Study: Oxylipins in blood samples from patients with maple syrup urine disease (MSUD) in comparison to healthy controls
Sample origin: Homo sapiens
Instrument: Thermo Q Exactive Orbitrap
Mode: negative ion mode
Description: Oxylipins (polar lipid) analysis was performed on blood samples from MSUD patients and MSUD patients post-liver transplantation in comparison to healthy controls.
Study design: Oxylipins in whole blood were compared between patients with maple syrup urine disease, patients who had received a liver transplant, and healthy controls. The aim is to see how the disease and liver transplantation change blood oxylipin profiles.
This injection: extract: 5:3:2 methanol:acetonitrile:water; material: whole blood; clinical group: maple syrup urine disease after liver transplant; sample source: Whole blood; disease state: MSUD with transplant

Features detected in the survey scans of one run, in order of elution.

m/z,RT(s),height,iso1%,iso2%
346.993,44,3.9e5,-,-
119.898,44,3.6e5,-,-
151.889,44,3.5e5,-,-
177.859,44,3.0e5,-,-
322.762,44,2.2e5,-,-
477.883,44,2.0e5,-,-
175.035,44,2.0e5,-,-
316.856,44,1.8e5,-,-
110.984,44,1.8e5,-,-
121.896,44,1.5e5,-,-
493.857,44,1.3e5,-,-
404.951,44,1.3e5,-,-
352.025,44,1.3e5,-,-
206.850,44,1.3e5,-,-
364.794,44,1.2e5,-,-
421.986,44,1.1e5,-,-
213.017,44,1.1e5,-,-
246.832,44,3.0e5,-,-
230.858,44,2.6e5,-,-
259.940,44,1.9e5,-,-
210.028,44,1.7e5,-,-
376.841,44,1.7e5,-,-
182.856,44,1.4e5,-,-
454.054,44,1.3e5,-,-
651.099,44,1.2e5,-,-
153.886,44,1.1e5,-,-
385.999,44,1.1e5,-,-
230.015,44,1.1e5,-,-
214.851,44,1.1e5,-,-
306.095,44,1.0e5,-,-
464.973,45,3.5e5,-,-
472.055,45,2.1e5,-,-
450.877,45,1.7e5,-,-
209.849,45,1.6e5,-,-
136.916,45,1.3e5,-,-
112.050,45,1.3e5,-,-
556.905,45,1.2e5,-,-
187.046,45,9.2e4,-,-
453.905,45,3.6e5,-,-
444.033,45,2.9e5,-,-
401.954,45,2.8e5,-,-
121.039,45,2.2e5,-,-
362.051,45,2.2e5,-,-
442.009,45,1.6e5,-,-
290.861,45,1.6e5,-,-
139.050,45,1.4e5,-,-
661.113,45,1.3e5,-,-
124.990,45,1.0e5,-,-
482.974,45,4.3e5,31,-
427.014,45,4.2e5,-,-
411.043,45,4.0e5,-,-
326.065,45,3.8e5,-,-
170.892,45,2.9e5,-,-
479.929,45,2.9e5,-,-
449.000,45,2.7e5,-,-
308.082,45,2.6e5,-,-
385.957,45,2.5e5,-,-
193.815,45,2.4e5,-,-
212.849,45,2.4e5,-,-
304.923,45,2.3e5,-,-
148.863,45,2.0e5,-,-
164.839,45,2.0e5,-,-
455.901,45,2.0e5,-,-
300.049,45,2.0e5,-,-
349.054,45,1.9e5,-,-
323.029,45,1.8e5,-,-
158.924,45,1.8e5,-,-
434.903,45,1.8e5,-,-
304.079,45,1.7e5,-,-
203.103,45,1.6e5,-,-
306.835,45,1.5e5,-,-
499.038,45,1.4e5,-,-
140.045,45,1.3e5,-,-
288.949,45,1.2e5,-,-
245.043,45,1.2e5,-,-
160.892,45,1.1e5,-,-
261.073,45,1.1e5,-,-
157.097,45,1.1e5,-,-
288.084,45,1.0e5,-,-
289.033,45,9.5e4,-,-
429.011,45,9.1e4,-,-
321.966,45,9.0e4,-,-
201.801,45,4.2e5,-,-
338.067,45,4.2e5,-,-
300.005,45,4.2e5,-,-
558.064,45,3.9e5,-,-
207.014,45,3.2e5,-,-
368.009,45,2.8e5,-,-
305.069,45,2.8e5,-,-
216.928,45,2.7e5,-,-
404.055,45,2.7e5,-,-
527.103,45,2.7e5,-,-
153.867,45,2.4e5,-,-
419.925,45,2.4e5,-,-
166.883,45,2.4e5,-,-
367.010,45,2.3e5,-,-
162.841,45,2.3e5,-,-
621.130,45,2.2e5,-,-
266.967,45,2.2e5,-,-
319.044,45,2.2e5,-,-
695.086,45,2.2e5,-,-
677.086,45,2.2e5,-,-
474.923,45,2.1e5,-,-
145.037,45,2.1e5,-,-
499.955,45,2.1e5,-,-
467.000,45,2.1e5,-,-
400.886,45,2.0e5,-,-
206.869,45,2.0e5,-,-
209.030,45,1.9e5,-,-
729.998,45,1.7e5,-,-
198.917,45,1.7e5,-,-
402.994,45,1.7e5,-,-
674.041,45,1.7e5,-,-
175.027,45,1.7e5,-,-
321.064,45,1.6e5,-,-
588.075,45,1.6e5,-,-
167.977,45,1.4e5,-,-
264.937,45,1.4e5,-,-
709.119,45,1.3e5,-,-
463.954,45,1.3e5,-,-
638.147,45,1.3e5,-,-
162.892,45,1.2e5,-,-
437.930,45,1.2e5,-,-
659.086,45,1.2e5,-,-
199.001,45,1.2e5,-,-
208.848,45,1.2e5,-,-
172.889,45,1.1e5,-,-
208.866,45,1.1e5,-,-
166.061,45,1.0e5,-,-
369.983,45,1.0e5,-,-
256.015,45,1.0e5,-,-
418.930,45,9.8e4,-,-
123.055,45,9.6e4,-,-
302.052,45,8.6e4,-,-
211.001,46,3.2e5,-,-
692.042,46,2.8e5,-,-
125.034,46,2.6e5,-,-
742.069,46,2.4e5,-,-
517.037,46,2.2e5,-,-
380.016,46,2.0e5,-,-
337.019,46,1.9e5,-,-
636.086,46,1.9e5,-,-
159.113,46,1.7e5,-,-
631.080,46,1.7e5,-,-
515.068,46,1.6e5,-,-
476.074,46,1.5e5,-,-
594.878,46,1.5e5,-,-
594.999,46,1.3e5,-,-
226.976,46,1.2e5,-,-
187.072,46,1.1e5,-,-
458.949,46,9.6e4,-,-
151.050,46,8.2e4,-,-
604.070,46,2.5e5,-,-
654.124,46,2.0e5,-,-
329.031,46,1.5e5,-,-
313.053,46,1.5e5,-,-
161.011,46,1.5e5,-,-
459.112,46,1.4e5,-,-
436.966,46,9.3e4,-,-
179.022,46,6.4e4,-,-
163.027,46,3.7e5,-,-
379.972,46,2.5e5,-,-
207.050,46,9.6e4,-,-
152.011,47,2.1e5,-,-
154.918,47,1.8e5,-,-
232.893,47,1.7e5,-,-
428.027,47,1.4e5,-,-
353.998,47,1.2e5,-,-
155.045,47,8.1e4,-,-
164.835,47,5.6e4,-,-
411.031,47,1.4e5,-,-
371.002,47,1.3e5,-,-
362.929,47,1.1e5,-,-
148.963,47,1.0e5,-,-
384.911,47,9.4e4,-,-
304.914,47,6.7e4,-,-
391.009,47,6.7e4,-,-
246.941,47,2.0e5,-,-
136.963,47,1.1e5,-,-
427.006,47,1.1e5,-,-
650.955,47,6.7e4,-,-
132.922,47,6.5e4,-,-
158.892,47,5.9e4,-,-
647.910,47,5.7e4,-,-
198.924,47,5.6e4,-,-
404.042,48,2.4e5,-,-
194.936,48,2.0e5,-,-
216.918,48,1.4e5,-,-
579.026,48,1.2e5,-,-
557.042,48,8.9e4,-,-
693.044,48,5.6e4,-,-
604.948,48,5.4e4,-,-
609.954,48,2.0e5,-,-
442.018,48,1.1e5,-,-
318.512,48,8.2e4,-,-
350.006,48,6.2e4,-,-
613.000,48,1.4e5,-,-
194.927,48,8.7e4,-,-
232.883,48,8.2e4,-,-
400.874,48,6.4e4,-,-
362.919,49,1.2e5,-,-
436.955,49,8.4e4,-,-
216.909,49,7.9e4,-,-
384.901,49,5.5e4,-,-
349.890,49,3.6e4,-,-
120.019,51,2.6e5,-,-
105.018,51,2.3e5,-,-
124.014,51,2.0e5,-,-
118.003,51,1.1e5,-,-
338.067,51,3.6e5,-,-
133.049,51,2.5e5,-,-
162.077,51,2.3e5,-,-
132.019,51,1.0e5,-,-
245.114,52,4.3e5,-,-
239.059,52,4.2e5,-,-
290.088,52,4.2e5,-,-
298.070,52,4.1e5,-,-
229.058,52,3.9e5,-,-
145.013,52,3.9e5,-,-
320.063,52,3.9e5,-,-
125.023,52,3.7e5,-,-
305.045,52,3.7e5,-,-
214.072,52,3.5e5,-,-
129.018,52,3.5e5,-,-
267.074,52,3.3e5,-,-
229.156,52,3.2e5,-,-
184.061,52,3.2e5,-,-
165.041,52,3.1e5,-,-
231.044,52,3.0e5,-,-
293.115,52,3.0e5,-,-
171.113,52,2.9e5,-,-
235.072,52,2.9e5,-,-
187.108,52,2.8e5,-,-
246.017,52,2.8e5,-,-
160.061,52,2.7e5,-,-
185.056,52,2.7e5,-,-
390.134,52,2.7e5,-,-
261.040,52,2.5e5,-,-
373.209,52,2.4e5,-,-
150.055,52,2.4e5,-,-
116.034,52,2.4e5,-,-
101.023,52,2.4e5,-,-
196.061,52,2.3e5,-,-
217.012,52,2.3e5,-,-
157.061,52,2.3e5,-,-
144.065,52,2.2e5,-,-
163.027,52,2.2e5,-,-
273.073,52,2.2e5,-,-
217.119,52,2.2e5,-,-
227.104,52,2.2e5,-,-
340.117,52,2.2e5,-,-
261.055,52,2.1e5,-,-
205.034,52,2.0e5,-,-
304.061,52,1.9e5,-,-
122.060,52,1.9e5,-,-
173.056,52,1.8e5,-,-
186.045,52,1.8e5,-,-
146.081,52,1.7e5,-,-
144.029,52,1.7e5,-,-
279.012,52,1.6e5,-,-
272.089,52,1.6e5,-,-
423.153,52,1.6e5,-,-
211.083,52,1.6e5,-,-
161.011,52,1.5e5,-,-
184.072,52,1.5e5,-,-
168.066,52,1.5e5,-,-
188.056,52,1.5e5,-,-
420.145,52,1.5e5,-,-
288.120,52,1.4e5,-,-
102.018,52,1.4e5,-,-
175.027,52,1.3e5,-,-
301.060,52,1.3e5,-,-
154.025,52,1.1e5,-,-
115.014,52,1.0e5,-,-
177.040,52,9.9e4,-,-
649.101,52,4.3e5,-,-
215.067,52,4.1e5,-,-
131.034,52,4.1e5,-,-
132.945,52,3.9e5,-,-
155.045,52,3.8e5,-,-
233.078,52,3.8e5,-,-
633.128,52,3.6e5,31,-
315.042,52,3.6e5,-,-
300.005,52,3.5e5,-,-
162.956,52,3.2e5,-,-
340.993,52,3.2e5,-,-
354.084,52,3.1e5,-,-
277.015,52,3.1e5,-,-
328.059,52,2.5e5,-,-
187.001,52,2.4e5,-,-
241.012,52,2.4e5,-,-
194.946,52,2.4e5,-,-
169.061,52,2.4e5,-,-
652.194,52,2.4e5,-,-
137.045,52,2.3e5,-,-
207.088,52,2.3e5,-,-
689.995,52,2.2e5,-,-
389.062,52,2.2e5,-,-
222.030,52,2.1e5,-,-
142.061,52,2.0e5,-,-
208.983,52,2.0e5,-,-
170.056,52,2.0e5,-,-
305.069,52,1.9e5,-,-
116.049,52,1.7e5,-,-
243.044,52,1.7e5,-,-
190.038,52,1.7e5,-,-
316.151,52,1.6e5,-,-
118.050,52,1.5e5,-,-
183.015,52,1.5e5,-,-
709.117,52,1.5e5,-,-
204.054,52,1.5e5,-,-
208.072,52,1.3e5,-,-
302.052,52,1.3e5,-,-
263.008,52,1.3e5,-,-
122.023,52,1.3e5,-,-
695.087,52,1.2e5,-,-
131.000,52,1.2e5,-,-
140.034,52,1.2e5,-,-
238.004,52,1.2e5,-,-
172.985,52,1.1e5,-,-
226.083,52,1.1e5,-,-
111.007,52,1.0e5,-,-
185.993,52,1.0e5,-,-
108.901,52,4.1e5,-,-
308.978,52,4.0e5,-,-
170.901,52,3.1e5,-,-
166.050,52,2.9e5,-,-
354.993,52,2.9e5,-,-
110.023,52,2.8e5,-,-
692.043,52,2.7e5,-,-
606.075,52,2.6e5,-,-
351.022,52,2.6e5,-,-
420.974,52,2.5e5,-,-
335.048,52,2.5e5,-,-
132.029,52,2.4e5,-,-
247.093,52,2.1e5,-,-
149.035,52,2.0e5,-,-
639.131,52,1.9e5,-,-
417.928,52,1.8e5,-,-
232.059,52,1.8e5,-,-
170.892,52,1.7e5,-,-
271.070,52,1.6e5,-,-
379.972,52,1.6e5,-,-
402.995,52,1.6e5,-,-
558.065,52,1.5e5,-,-
198.040,52,1.5e5,-,-
131.045,52,1.4e5,-,-
467.000,52,1.4e5,-,-
261.029,52,1.3e5,-,-
113.023,52,1.3e5,-,-
406.995,52,1.3e5,-,-
377.086,52,1.1e5,-,-
214.048,52,1.1e5,-,-
224.957,52,9.2e4,-,-
110.898,53,3.3e5,-,-
151.061,53,2.9e5,-,-
275.018,53,2.5e5,-,-
148.979,53,1.8e5,-,-
188.045,53,1.6e5,-,-
208.953,53,1.4e5,-,-
126.018,53,1.2e5,-,-
177.021,53,1.2e5,-,-
232.893,53,1.1e5,-,-
163.839,53,4.1e5,-,-
116.024,53,3.1e5,-,-
356.992,53,2.1e5,-,-
167.833,53,1.7e5,-,-
385.957,53,1.7e5,-,-
198.074,53,1.3e5,-,-
176.022,53,1.3e5,-,-
172.898,53,1.3e5,-,-
380.016,53,1.1e5,-,-
172.027,53,2.7e5,-,-
218.997,53,2.4e5,-,-
216.928,53,1.6e5,-,-
203.057,53,1.5e5,-,-
264.940,53,1.3e5,-,-
107.037,53,1.3e5,-,-
198.924,53,1.0e5,-,-
139.061,53,9.6e4,-,-
118.898,53,8.6e4,-,-
135.894,54,2.0e5,-,-
211.001,54,1.4e5,-,-
231.089,54,1.3e5,-,-
164.065,54,1.2e5,-,-
112.039,54,3.0e5,-,-
167.045,54,1.7e5,-,-
194.936,54,1.5e5,-,-
314.069,54,1.5e5,-,-
140.011,54,1.0e5,-,-
158.045,54,9.6e4,-,-
437.930,54,9.0e4,-,-
368.009,54,4.1e5,-,-
404.999,54,4.0e5,-,-
401.954,54,3.4e5,-,-
216.919,54,2.6e5,-,-
195.113,54,2.6e5,-,-
369.983,54,2.5e5,-,-
162.841,54,2.3e5,-,-
110.043,54,2.2e5,-,-
